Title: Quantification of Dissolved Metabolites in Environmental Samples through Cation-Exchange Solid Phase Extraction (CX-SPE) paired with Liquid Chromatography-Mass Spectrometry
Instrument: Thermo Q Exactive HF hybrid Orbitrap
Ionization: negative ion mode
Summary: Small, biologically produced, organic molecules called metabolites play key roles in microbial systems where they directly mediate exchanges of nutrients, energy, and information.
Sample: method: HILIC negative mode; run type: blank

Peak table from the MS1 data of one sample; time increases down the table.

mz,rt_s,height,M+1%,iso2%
66.009,481,1.9e5,-,-
167.053,481,1.5e5,-,-
61.017,481,1.1e5,-,-
149.046,481,1.0e5,-,-
123.067,481,7.4e4,-,-
152.046,481,7.0e4,-,-
201.990,481,6.5e4,-,-
104.024,481,6.2e4,-,-
61.010,481,5.0e4,-,-
98.035,481,4.5e4,-,-
76.003,481,4.3e4,-,-
204.089,483,5.7e4,-,-
107.037,483,4.5e4,-,-
212.018,483,4.4e4,-,-
132.029,484,5.8e4,-,-
61.027,484,5.2e4,-,-
79.956,485,2.7e5,-,-
190.991,485,7.4e4,-,-
164.021,485,4.2e4,-,-
214.080,486,1.5e5,-,-
160.497,486,6.7e4,-,-
212.131,487,5.1e4,-,-
139.998,488,1.4e5,-,-
61.004,489,5.8e4,-,-
181.025,489,4.2e4,-,-
203.999,490,6.7e4,-,-
281.249,490,6.5e4,-,-
402.000,490,5.2e4,-,-
199.007,491,6.7e4,-,-
160.018,492,5.9e4,-,-
211.007,492,4.9e4,-,-
139.965,493,2.6e5,-,-
125.899,493,9.0e4,-,-
61.998,493,7.6e4,-,-
131.015,493,6.5e4,-,-
313.012,493,6.1e4,-,-
61.010,493,5.2e4,-,-
256.029,494,2.1e5,-,-
115.076,494,1.2e5,-,-
210.017,494,5.5e4,-,-
439.122,494,5.2e4,-,-
126.904,494,4.9e4,-,-
171.029,494,4.4e4,-,-
153.010,495,7.6e4,-,-
331.029,495,7.1e4,-,-
94.962,495,4.7e4,-,-
212.020,495,4.2e4,-,-
227.997,496,1.3e5,-,-
307.029,496,1.1e5,-,-
235.997,496,6.1e4,-,-
61.027,496,5.9e4,-,-
114.935,499,2.0e5,-,-
203.989,500,1.9e5,-,-
212.132,500,5.1e4,-,-
94.996,500,5.0e4,-,-
94.040,500,4.6e4,-,-
209.999,503,1.5e5,-,-
61.027,503,5.5e4,-,-
204.497,504,5.6e4,-,-
123.067,504,5.3e4,-,-
130.050,504,4.9e4,-,-
109.051,504,4.7e4,-,-
148.062,504,4.3e4,-,-
136.051,505,3.6e5,-,-
201.113,505,2.4e5,-,-
122.035,505,1.9e5,-,-
138.067,505,1.9e5,-,-
108.019,505,1.5e5,-,-
216.089,505,9.1e4,-,-
134.072,505,9.0e4,-,-
100.052,505,8.6e4,-,-
160.062,505,8.1e4,-,-
140.046,505,5.7e4,-,-
188.094,505,4.9e4,-,-
137.046,505,4.8e4,-,-
188.057,505,4.6e4,-,-
93.045,505,4.4e4,-,-
76.987,505,4.4e4,-,-
146.055,505,4.4e4,-,-
199.074,505,4.2e4,-,-
118.040,505,2.8e5,-,-
167.053,505,1.6e5,-,-
90.009,505,1.5e5,-,-
242.105,505,4.9e4,-,-
237.090,505,4.2e4,-,-
152.035,506,6.0e4,-,-
355.099,507,1.3e5,-,-
61.036,507,7.0e4,-,-
244.029,507,4.8e4,-,-
234.042,507,4.3e4,-,-
190.503,508,2.5e5,-,-
162.030,508,5.3e4,-,-
190.999,509,1.5e5,-,-
160.051,509,7.4e4,-,-
243.100,510,4.5e4,-,-
117.045,510,4.1e4,-,-
79.956,511,2.7e5,-,-
129.030,511,4.3e4,-,-
305.013,512,8.4e4,-,-
94.962,512,5.0e4,-,-
61.002,513,1.3e5,-,-
190.981,513,9.9e4,-,-
78.973,513,4.8e4,-,-
212.017,513,4.2e4,-,-
214.081,514,1.6e5,-,-
180.996,514,8.3e4,-,-
196.991,515,1.0e5,-,-
138.019,516,9.3e4,-,-
255.882,516,4.3e4,-,-
167.851,517,4.9e4,-,-
330.862,518,1.4e5,15,-
213.023,518,7.7e4,42,-
165.894,518,7.4e4,-,-
182.825,518,6.1e4,-,-
163.896,518,6.1e4,-,-
253.884,518,5.0e4,-,-
331.996,518,4.2e4,-,-
252.885,519,3.4e5,-,-
332.860,519,1.7e5,-,-
167.053,519,1.3e5,-,-
292.005,519,7.8e4,-,-
138.875,519,4.4e4,-,-
254.883,520,3.5e5,-,-
290.008,520,8.2e4,-,-
222.765,520,5.9e4,-,-
169.849,520,5.9e4,-,-
178.815,520,5.5e4,-,-
167.009,521,4.4e4,-,-
61.027,522,5.2e4,-,-
330.993,522,2.1e5,-,-
61.002,522,7.7e4,-,-
176.984,522,6.5e4,-,-
61.010,522,4.4e4,-,-
140.035,523,4.9e4,-,-
185.012,524,2.0e5,-,-
76.003,524,4.5e4,-,-
122.035,525,2.4e5,-,-
108.019,525,1.6e5,-,-
79.029,525,4.9e4,-,-
193.073,525,4.7e4,-,-
166.014,527,5.3e4,-,-
256.087,528,3.0e5,-,-
227.997,528,9.9e4,-,-
210.041,528,5.3e4,-,-
153.998,529,4.4e4,-,-
145.983,529,4.2e4,-,-
151.025,530,1.3e5,-,-
122.035,532,1.7e5,-,-
256.029,532,9.1e4,-,-
61.027,533,5.7e4,-,-
183.495,533,4.2e4,-,-
195.983,534,7.7e4,-,-
235.061,534,6.7e4,-,-
163.076,534,6.5e4,-,-
207.066,535,1.3e5,-,-
125.899,535,6.3e4,-,-
273.077,535,4.1e4,-,-
182.994,536,2.3e5,-,-
216.005,536,8.1e4,-,-
167.053,537,1.4e5,-,-
116.034,537,2.0e5,-,-
260.052,537,1.1e5,-,-
224.020,537,7.0e4,-,-
183.992,538,2.2e5,-,-
179.997,538,7.4e4,-,-
305.050,539,2.7e5,18,-
210.018,539,1.1e5,-,-
196.054,539,4.4e4,-,-
127.029,540,2.2e5,-,-
272.019,541,1.9e5,-,-
61.004,541,5.7e4,-,-
79.956,542,2.8e5,-,-
122.035,542,1.6e5,-,-
167.053,542,1.6e5,-,-
210.069,542,5.9e4,-,-
115.029,542,4.7e4,-,-
217.108,543,1.0e5,-,-
127.530,543,6.3e4,-,-
255.067,544,2.4e5,18,-
105.018,544,1.4e5,-,-
94.963,544,5.4e4,-,-
61.027,544,5.0e4,-,-
212.018,544,4.7e4,-,-
128.009,545,4.4e4,-,-
79.956,546,3.4e5,-,-
140.071,546,1.9e5,-,-
138.985,546,8.3e4,-,-
389.930,546,5.5e4,-,-
159.968,547,1.4e5,-,-
222.965,547,7.4e4,-,-
206.015,547,7.3e4,-,-
349.075,547,7.0e4,-,-
61.009,547,5.3e4,-,-
199.961,547,4.3e4,-,-
76.003,548,5.5e4,-,-
134.018,548,4.7e4,-,-
122.035,549,1.6e5,-,-
311.953,549,7.3e4,-,-
223.007,549,6.9e4,-,-
79.956,550,3.4e5,-,-
